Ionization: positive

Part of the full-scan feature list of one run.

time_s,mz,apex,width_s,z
411,452.313,1.0e5,3,1
413,341.304,4.1e4,3,1
413,482.323,6.7e4,3,1
415,524.368,7.5e4,3,1
421,214.919,9.1e5,1,-
421,84.959,7.0e5,1,-
421,298.044,2.9e4,1,-
421,198.939,1.4e4,1,-
421,425.215,2.8e5,3,1
422,782.565,3.1e4,3,1
422,482.326,2.4e6,3,1
422,504.307,2.8e5,3,1
422,464.315,1.6e5,3,1
422,260.638,1.2e5,3,2
422,341.306,1.1e5,3,1
422,482.546,1.0e5,3,1
422,520.271,8.1e4,3,1
422,477.230,4.8e4,3,1
422,482.721,3.9e4,2,-
422,501.298,3.2e4,3,2
422,269.643,1.8e4,3,2
422,538.244,1.7e4,3,1
422,482.837,1.7e4,2,1
422,310.309,1.5e4,4,1
422,461.263,1.5e4,3,1
423,522.319,3.0e4,3,2
423,546.353,8.4e5,3,1
423,546.593,3.4e4,2,-
423,562.325,3.3e4,3,1
423,487.280,2.6e4,3,-
423,631.328,1.7e4,3,1
423,524.372,2.5e6,3,1
423,281.662,1.5e5,3,2
423,524.606,1.0e5,3,1
423,608.323,3.4e4,3,1
423,524.785,3.4e4,2,1
423,543.346,1.4e4,2,2
424,290.669,2.0e4,3,2
424,104.106,1.2e5,4,1
428,508.340,3.0e4,3,1
429,550.387,3.0e4,3,1
433,341.178,4.5e4,3,1
433,303.231,1.5e5,3,1
433,359.150,1.4e4,2,1
434,466.330,2.3e6,3,1
434,488.312,2.2e5,3,1
434,466.549,1.2e5,3,1
434,252.643,6.6e4,3,2
434,782.565,5.0e4,3,1
434,504.278,4.4e4,3,1
434,466.721,4.4e4,3,1
434,461.234,2.8e4,3,1
434,294.315,2.7e4,3,1
434,466.832,2.5e4,2,1
434,725.553,2.2e4,3,1
434,485.302,1.8e4,3,2
434,808.581,1.6e4,3,1
434,522.250,1.5e4,3,1
434,510.293,2.0e4,3,1
435,508.373,1.6e4,3,1
435,526.313,1.8e4,9,1
436,485.112,1.8e4,3,1
439,492.345,2.6e4,4,-
446,492.345,2.5e4,3,-
448,367.194,9.7e4,3,1
448,329.246,5.9e5,3,1
448,385.167,4.8e4,3,1
448,373.210,4.2e4,3,1
448,311.236,3.6e4,3,1
448,351.217,1.7e4,3,1
450,214.919,8.3e5,1,-
450,84.960,6.8e5,1,-
450,332.332,1.5e4,2,-
454,719.425,1.7e6,2,1
454,735.398,4.0e5,2,1
454,719.696,7.8e4,2,1
454,719.910,2.2e4,2,1
454,742.500,1.4e5,2,1
454,714.469,7.7e4,3,1
454,473.191,5.5e4,2,1
454,307.127,1.9e4,2,-
455,718.407,2.0e4,3,-
455,305.248,1.4e6,3,1
455,782.565,1.5e5,3,1
455,287.239,1.3e5,2,-
455,361.166,1.1e5,3,1
455,343.196,9.9e4,3,1
455,349.211,9.2e4,3,1
455,717.407,5.3e4,2,1
455,808.580,4.2e4,3,-
455,269.227,3.9e4,3,-
455,780.550,3.6e4,3,1
455,305.562,2.3e4,2,-
455,221.154,2.1e4,3,1
455,118.065,1.9e4,25,-
455,327.215,1.9e4,3,1
455,359.167,1.5e4,3,1
455,806.563,1.4e4,3,1
455,235.169,1.4e4,3,-
456,270.279,3.7e4,3,1
456,288.239,2.2e4,3,-
457,282.277,2.7e4,4,1
457,368.426,6.0e4,4,1
457,425.286,1.7e4,3,1
460,331.264,4.5e4,3,1
462,263.237,1.6e5,3,1
462,337.169,8.4e4,3,1
462,245.227,3.9e4,2,1
462,325.211,1.6e4,3,1
462,281.247,1.6e4,3,-
462,319.195,1.6e4,3,-
462,603.534,1.5e4,66,-
467,510.354,3.3e4,3,1
468,282.222,2.1e4,3,-
468,282.219,2.0e4,3,-
469,512.504,2.8e4,3,1
471,90.507,4.2e4,76,-
472,91.505,1.6e4,75,-
474,184.985,1.7e4,35,-
475,140.997,1.5e4,105,-
475,141.983,3.7e4,30,-
476,139.987,1.1e5,29,-
477,98.961,1.9e4,26,-
479,494.360,9.1e4,4,1
479,516.342,3.1e4,4,1
480,125.986,2.7e4,1,-
481,703.572,7.1e4,48,-
482,406.328,2.4e5,5,1
482,338.342,9.2e4,4,1
482,488.358,3.6e4,75,-
482,704.577,2.5e4,38,-
483,540.534,2.3e4,4,1
483,361.234,2.0e4,61,-
486,760.586,1.8e5,47,1
486,786.599,5.3e4,46,1
486,758.568,4.6e4,49,1
486,788.615,2.0e4,54,-
489,810.596,4.0e4,28,1
489,581.366,2.2e4,58,1
489,625.391,1.5e4,56,1
489,196.171,2.3e5,88,-
489,782.565,2.3e5,12,1
489,725.555,7.8e4,26,1
489,808.581,7.1e4,13,1
489,780.551,5.6e4,13,1
489,806.564,2.2e4,13,1
489,832.579,1.4e4,13,1
490,198.185,7.7e4,60,-
490,493.312,4.0e4,72,-
490,537.340,3.1e4,63,-
490,197.172,2.6e4,118,-
491,194.153,2.1e4,133,-
494,284.295,3.7e4,2,1
498,310.309,3.0e4,8,1
508,732.559,1.8e4,4,1
508,708.502,1.5e4,17,1
509,688.535,2.2e4,3,1
510,644.507,2.4e4,4,1
510,304.302,4.6e4,3,-
510,279.092,4.0e4,81,-
510,209.202,2.1e4,3,-
510,284.296,2.0e4,2,1
510,332.333,1.8e4,1,-
511,649.463,2.1e4,4,1
511,605.437,3.4e4,4,1
511,600.482,2.6e4,3,1
511,561.412,4.5e4,4,1
511,556.456,2.2e4,4,1
512,517.386,4.2e4,4,1
512,473.361,1.9e4,4,1
516,413.266,8.1e5,3,1
516,391.284,7.5e4,3,1
516,413.474,3.8e4,3,1
516,149.023,1.7e4,3,-
518,234.040,2.3e4,66,-
526,338.342,1.4e5,3,1
530,312.326,1.5e4,4,1
538,234.040,2.0e4,83,-
540,284.296,2.5e4,2,-
540,312.326,1.4e4,2,-
542,147.931,2.8e4,59,-
555,149.931,2.6e4,61,-
573,553.391,5.9e4,4,1
573,531.407,2.5e4,4,-
600,332.334,1.8e4,3,-
601,261.130,1.4e4,85,-
615,217.104,1.6e4,140,-
630,123.091,1.7e4,156,-
631,111.091,3.0e4,3,1
631,138.102,1.7e4,8,-
631,166.107,2.0e4,6,-
632,124.088,5.8e5,6,-
632,125.085,3.9e4,17,-
632,118.122,3.0e4,6,1
632,97.076,1.5e4,4,-
634,102.128,4.9e4,6,1
635,229.139,1.7e4,6,-
635,149.931,1.5e4,2,-
635,144.984,2.0e6,2,1
635,103.956,1.3e6,2,1
635,493.312,1.0e5,2,1
635,449.289,9.1e4,3,1
635,537.341,9.1e4,2,1
635,405.261,6.9e4,2,1
635,413.266,4.6e4,3,1
635,147.103,4.4e4,2,-
635,106.059,3.3e4,2,1
635,361.235,2.3e4,3,-
635,359.239,2.0e4,3,1
635,145.263,1.9e4,1,-
635,121.966,1.5e4,2,-
635,581.367,7.1e4,2,1
635,625.392,4.5e4,2,1
635,165.115,3.9e4,2,-
635,217.104,2.6e4,4,-
635,669.417,2.3e4,2,1
635,148.087,1.7e4,3,-
635,576.409,1.4e4,3,-
636,850.556,5.9e5,1,1
636,247.167,2.4e5,2,-
636,876.569,1.3e5,1,1
636,226.952,9.6e4,2,-
636,261.130,7.6e4,2,-
636,878.582,7.1e4,1,1
636,305.158,6.6e4,2,-
636,848.539,5.4e4,2,1
636,874.551,1.7e4,1,-
636,808.581,7.4e5,2,1
636,780.551,2.4e5,2,1
636,798.541,1.7e5,2,-
636,288.920,1.2e5,2,-
636,349.184,1.0e5,2,1
636,782.851,9.5e4,1,-
636,230.141,8.1e4,4,-
636,756.552,7.3e4,1,-
636,834.593,5.2e4,2,-
636,835.666,4.1e4,1,-
636,766.570,3.5e4,2,-
636,723.492,3.0e4,2,-
636,309.087,2.3e4,2,-
636,726.552,1.9e4,1,-
636,782.565,2.7e6,2,1
636,810.597,4.4e5,2,1
636,768.582,1.1e5,2,1
636,806.564,1.1e5,2,1
636,239.966,7.4e4,2,-
636,804.551,5.8e4,2,1
636,844.534,5.2e4,1,1
636,794.600,4.2e4,2,1
636,832.578,4.2e4,2,-
636,761.083,3.6e4,1,-
636,792.563,3.5e4,1,2
636,474.833,3.4e4,1,-
636,494.810,3.2e4,2,-
636,754.538,2.5e4,2,-
636,385.900,2.0e4,1,-
636,786.887,2.0e4,1,-
636,830.562,1.9e4,2,-
636,767.549,1.5e4,2,-
636,760.586,5.8e6,2,1
636,786.600,1.3e6,2,1
636,788.614,5.7e5,2,1
636,758.567,4.6e5,2,1
636,399.770,4.2e5,2,2
636,214.918,3.8e5,1,-
636,746.599,2.4e5,2,1
636,760.863,2.0e5,2,1
636,478.330,1.9e5,2,1
636,813.681,1.5e5,2,-
636,255.942,1.5e5,1,-
636,734.567,1.4e5,2,1
636,703.572,1.4e5,2,1
636,412.777,1.1e5,2,2
636,744.567,1.0e5,1,1
636,774.608,7.1e4,2,1
636,504.344,6.9e4,2,1
636,413.785,6.7e4,2,2
636,772.615,5.9e4,2,1
636,464.748,5.4e4,2,2
636,398.762,5.2e4,2,2
636,232.927,4.6e4,2,-
636,705.585,4.6e4,2,1
636,752.555,4.5e4,2,-
636,392.779,4.3e4,1,-
636,506.358,4.2e4,2,-
636,732.554,4.1e4,2,1
636,321.210,4.1e4,2,1
636,779.557,4.1e4,1,2
636,702.540,4.1e4,2,-
636,198.939,3.9e4,1,-
636,371.263,3.9e4,2,2
636,836.614,3.8e4,3,-
636,426.317,3.6e4,2,2
636,184.072,3.0e4,2,-
636,362.235,2.8e4,2,-
636,750.537,2.7e4,2,1
636,411.769,2.5e4,2,-
636,386.761,1.9e4,2,2
636,728.561,1.8e4,2,-
636,370.750,1.7e4,2,-
636,372.271,1.7e4,3,-
636,331.845,1.6e4,2,-
636,502.293,1.6e4,2,-
636,838.627,1.5e4,2,-
636,408.772,1.5e4,2,-
636,424.778,1.4e4,2,-
637,139.988,4.7e5,3,1
637,98.961,8.2e4,3,-
637,271.916,6.9e4,2,-
637,230.889,6.9e4,2,-
637,603.534,4.9e4,3,1
637,247.894,3.9e4,7,-
637,577.518,3.4e4,3,1
637,100.956,3.3e4,3,-
637,718.542,3.1e4,2,1
637,822.508,2.8e4,1,-
637,392.280,2.5e4,2,-
637,627.535,2.3e4,2,1
637,275.888,2.0e4,9,-
637,242.913,1.8e4,2,-
637,395.758,1.8e4,2,-
637,720.583,1.8e4,2,-
637,347.818,1.6e4,2,-
637,472.733,1.5e4,2,-
637,248.900,1.5e4,2,-
637,405.790,1.5e4,2,2
637,378.746,1.5e4,3,2
637,319.190,1.4e4,2,-
637,247.891,3.4e4,3,-
637,407.757,2.2e4,2,2
637,605.544,1.9e4,3,-
637,260.925,1.5e4,2,-
637,137.987,1.0e5,5,1
637,96.962,6.6e4,6,-
637,163.990,3.3e4,2,-
637,124.956,2.1e4,4,-
638,90.507,3.0e4,5,-
638,172.957,5.7e4,3,-
638,131.930,3.4e4,3,-
638,241.884,3.4e4,3,-
638,174.954,2.9e4,3,-
638,225.911,2.7e4,3,-
638,115.963,1.7e4,7,-
638,133.927,1.5e4,3,-
639,142.976,4.6e4,8,-
639,111.983,2.0e4,17,-
639,184.002,2.0e4,10,-
639,258.887,1.5e4,27,-
639,89.507,5.2e4,17,-
639,169.977,3.7e4,22,-
639,68.994,1.4e4,9,-
640,128.951,2.4e5,36,-
640,81.520,3.3e4,8,-
641,158.963,9.9e4,13,-
641,219.899,3.2e4,10,-
641,112.956,2.7e4,14,-
642,130.967,3.3e5,14,-
642,167.013,2.4e4,16,-
642,123.040,1.7e4,15,-
642,125.987,2.6e5,16,-
643,208.943,3.4e4,16,1
644,97.992,7.2e4,15,-
645,171.992,1.7e4,20,-
655,113.964,4.1e5,39,-
655,154.989,7.3e4,38,-
658,287.889,2.0e4,26,-
660,214.919,9.5e5,1,-
660,84.960,8.0e5,1,-
660,298.044,7.5e4,1,-
660,241.981,3.2e4,2,-
660,88.952,1.9e4,1,-
660,198.940,1.6e4,1,-
660,141.960,3.3e5,40,-
660,182.985,4.6e4,28,-
690,214.919,8.6e5,1,1
690,84.960,8.4e5,1,1
690,298.044,9.6e4,1,-
690,238.886,9.3e4,1,-
690,232.930,8.9e4,2,-
690,279.096,4.6e4,2,-
690,241.980,3.2e4,3,-
690,88.952,1.9e4,1,-
690,478.832,1.7e4,2,-
690,77.038,1.6e4,1,-
702,158.027,2.7e4,80,-
